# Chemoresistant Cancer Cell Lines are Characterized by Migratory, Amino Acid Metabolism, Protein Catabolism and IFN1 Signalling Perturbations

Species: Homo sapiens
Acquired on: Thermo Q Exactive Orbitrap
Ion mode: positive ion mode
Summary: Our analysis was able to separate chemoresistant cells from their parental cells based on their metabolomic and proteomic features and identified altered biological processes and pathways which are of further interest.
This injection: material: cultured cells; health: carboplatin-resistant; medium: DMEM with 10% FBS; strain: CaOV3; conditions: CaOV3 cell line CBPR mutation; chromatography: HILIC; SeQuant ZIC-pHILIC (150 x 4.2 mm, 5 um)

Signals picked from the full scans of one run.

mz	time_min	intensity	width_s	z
560.816	14.65	2.0e6	33	-
666.780	14.65	1.8e6	26	-
557.918	14.65	1.7e6	12	-
812.763	14.65	1.6e6	27	-
389.953	14.65	1.2e6	16	-
433.917	14.65	1.2e6	13	-
159.996	14.66	4.0e6	14	-
186.012	14.66	2.5e6	13	-
392.825	14.66	2.3e6	32	-
868.721	14.66	1.0e6	25	-
102.055	14.68	2.8e6	13	-
204.022	14.68	2.2e6	14	-
954.703	14.68	1.5e6	26	-
411.935	14.68	1.3e6	12	-
407.948	14.68	1.0e6	9	-
329.949	14.68	9.5e5	16	-
553.931	14.68	9.5e5	10	-
272.891	14.69	4.0e6	39	-
327.952	14.69	3.6e6	14	-
345.948	14.69	2.0e6	12	-
323.966	14.69	1.2e6	11	-
385.911	14.69	1.0e6	15	-
305.070	14.69	9.4e5	8	-
822.864	14.69	8.8e5	20	-
174.012	14.71	4.9e6	12	-
221.988	14.71	3.9e6	15	-
297.942	14.71	1.9e6	11	-
261.981	14.71	1.9e6	14	-
279.976	14.71	1.7e6	11	-
243.970	14.71	1.5e6	13	-
260.074	14.71	1.4e6	16	-
453.979	14.71	1.2e6	12	-
281.944	14.71	9.4e5	13	-
396.019	14.72	3.4e6	12	-
558.818	14.72	3.4e6	32	-
390.828	14.72	3.1e6	34	-
142.048	14.72	2.7e6	8	-
337.935	14.72	1.6e6	10	-
223.985	14.72	1.3e6	12	-
230.096	14.72	1.3e6	10	-
381.925	14.72	1.0e6	15	-
299.939	14.72	9.7e5	9	-
303.926	14.72	9.1e5	12	-
134.019	14.74	4.4e6	11	-
347.095	14.74	1.7e6	8	-
239.983	14.74	1.5e6	11	-
640.756	14.74	1.5e6	26	-
279.947	14.74	1.5e6	13	-
527.908	14.74	1.0e6	10	-
334.002	14.74	9.9e5	14	-
202.069	14.74	8.8e5	35	-
191.978	14.75	2.1e6	13	-
498.817	14.75	2.0e6	29	-
700.760	14.75	1.6e6	23	-
128.941	14.75	1.4e6	14	-
1012.661	14.75	1.3e6	28	-
403.907	14.75	1.2e6	11	-
252.078	14.77	3.8e6	11	-
231.970	14.77	1.7e6	10	-
184.057	14.77	1.6e6	21	-
355.901	14.77	1.3e6	11	-
870.720	14.77	1.1e6	28	-
184.096	14.77	9.5e5	15	-
573.936	14.77	8.7e5	8	-
212.095	14.79	2.1e6	37	-
786.739	14.79	1.3e6	24	-
250.910	14.79	1.3e6	51	-
844.696	14.79	1.2e6	22	-
301.929	14.79	9.6e5	19	-
414.833	14.80	2.6e6	34	-
986.638	14.80	1.7e6	16	-
599.960	14.80	1.3e6	12	-
784.742	14.80	1.3e6	32	-
926.679	14.80	1.1e6	23	-
491.952	14.80	1.1e6	16	-
620.771	14.80	1.1e6	27	-
758.717	14.80	1.0e6	17	-
264.014	14.82	2.6e6	18	-
988.633	14.82	1.2e6	22	-
448.786	14.82	1.2e6	24	-
352.832	14.83	4.8e6	48	-
330.850	14.83	4.1e6	45	-
431.996	14.83	4.0e6	14	-
390.854	14.83	3.2e6	44	-
489.955	14.83	2.1e6	13	-
268.030	14.83	1.7e6	17	-
638.759	14.83	1.5e6	24	-
433.993	14.83	1.4e6	14	-
280.092	14.83	1.0e6	24	-
412.835	14.85	3.7e6	48	-
476.834	14.85	3.6e6	48	-
434.818	14.85	1.9e6	36	-
389.121	14.85	1.7e6	12	-
285.996	14.85	1.6e6	16	-
928.678	14.85	1.5e6	29	-
554.777	14.85	1.5e6	27	-
450.783	14.85	1.0e6	35	-
738.881	14.85	1.0e6	37	-
474.836	14.86	5.2e6	48	-
412.789	14.86	1.2e6	38	-
698.715	14.86	9.9e5	16	-
410.791	14.88	3.7e6	37	-
408.793	14.88	3.6e6	37	-
618.774	14.88	2.4e6	29	-
616.776	14.88	2.2e6	27	-
760.715	14.88	1.5e6	18	-
556.775	14.88	1.5e6	23	-
900.657	14.88	1.4e6	23	-
206.076	14.88	9.5e5	15	-
516.756	14.88	9.0e5	22	-
344.819	14.89	3.4e6	37	-
532.795	14.89	2.9e6	38	-
902.656	14.89	1.7e6	21	-
206.035	14.89	1.3e6	18	-
127.970	14.89	9.1e5	44	-
354.830	14.89	8.8e5	48	-
306.871	14.91	3.9e6	41	-
448.813	14.91	3.7e6	37	-
388.809	14.91	3.3e6	37	-
248.913	14.91	3.2e6	52	-
472.792	14.91	2.6e6	39	-
105.988	14.91	2.0e6	40	-
876.633	14.91	1.8e6	13	-
164.930	14.91	1.7e6	38	-
702.757	14.91	1.5e6	27	-
351.752	14.91	1.2e6	34	-
962.611	14.91	1.2e6	19	-
288.857	14.91	1.2e6	37	-
904.652	14.91	1.1e6	30	-
984.641	14.91	1.0e6	18	-
536.790	14.91	8.7e5	39	-
702.497	14.92	4.9e6	54	-
534.792	14.92	2.8e6	38	-
676.733	14.92	2.2e6	16	-
960.615	14.92	1.5e6	15	-
612.734	14.92	1.0e6	18	-
940.775	14.92	9.9e5	21	-
882.818	14.92	8.9e5	31	-
402.778	14.94	2.5e6	35	-
444.770	14.94	2.1e6	32	-
590.753	14.94	1.9e6	23	-
186.078	14.94	1.8e6	25	-
362.241	14.94	1.4e6	18	-
934.592	14.94	1.4e6	16	-
856.795	14.94	1.3e6	21	-
878.628	14.94	1.2e6	23	-
818.672	14.94	1.1e6	16	-
974.707	14.94	1.0e6	18	-
748.780	14.94	8.7e5	15	-
146.982	14.95	1.9e6	19	-
630.872	14.95	1.6e6	17	-
910.564	14.95	1.3e6	22	-
874.633	14.95	1.0e6	30	-
746.790	14.95	1.0e6	17	-
474.789	14.95	1.0e6	35	-
948.682	14.95	9.5e5	16	-
770.816	14.95	9.4e5	15	-
930.677	14.95	9.4e5	25	-
1010.658	14.95	8.8e5	26	-
468.749	14.97	1.7e6	34	-
508.916	14.97	1.4e6	21	-
688.831	14.97	1.4e6	22	-
936.588	14.97	1.3e6	19	-
830.772	14.97	1.3e6	18	-
654.899	14.97	1.3e6	36	-
712.858	14.97	1.3e6	17	-
477.332	14.97	1.2e6	46	-
908.566	14.97	1.2e6	13	-
678.729	14.97	1.0e6	35	-
958.615	14.97	1.0e6	17	-
263.008	14.97	9.7e5	23	-
938.585	14.97	9.7e5	16	-
383.116	14.98	4.6e6	16	1
351.251	14.98	2.7e6	42	-
544.893	14.98	2.5e6	17	-
546.891	14.98	2.3e6	20	-
340.952	14.98	2.2e6	15	-
572.914	14.98	1.9e6	34	-
248.865	14.98	1.9e6	38	-
250.161	14.98	1.7e6	27	-
518.870	14.98	1.5e6	15	-
436.884	14.98	1.3e6	14	-
482.893	14.98	1.2e6	14	-
914.753	14.98	1.1e6	19	-
203.033	14.98	1.0e6	10	-
428.976	14.98	1.0e6	24	-
714.855	14.98	1.0e6	23	-
1024.758	14.98	9.9e5	23	-
946.690	14.98	9.8e5	17	-
1000.732	14.98	9.8e5	9	-
501.031	14.98	9.5e5	10	-
656.896	14.98	9.5e5	40	-
828.776	14.98	8.6e5	17	-
284.990	14.98	8.6e5	11	-
378.925	15.00	4.8e6	16	1
395.215	15.00	3.1e6	28	1
570.917	15.00	2.7e6	36	-
282.993	15.00	2.6e6	18	-
308.868	15.00	2.5e6	42	-
164.948	15.00	1.7e6	18	-
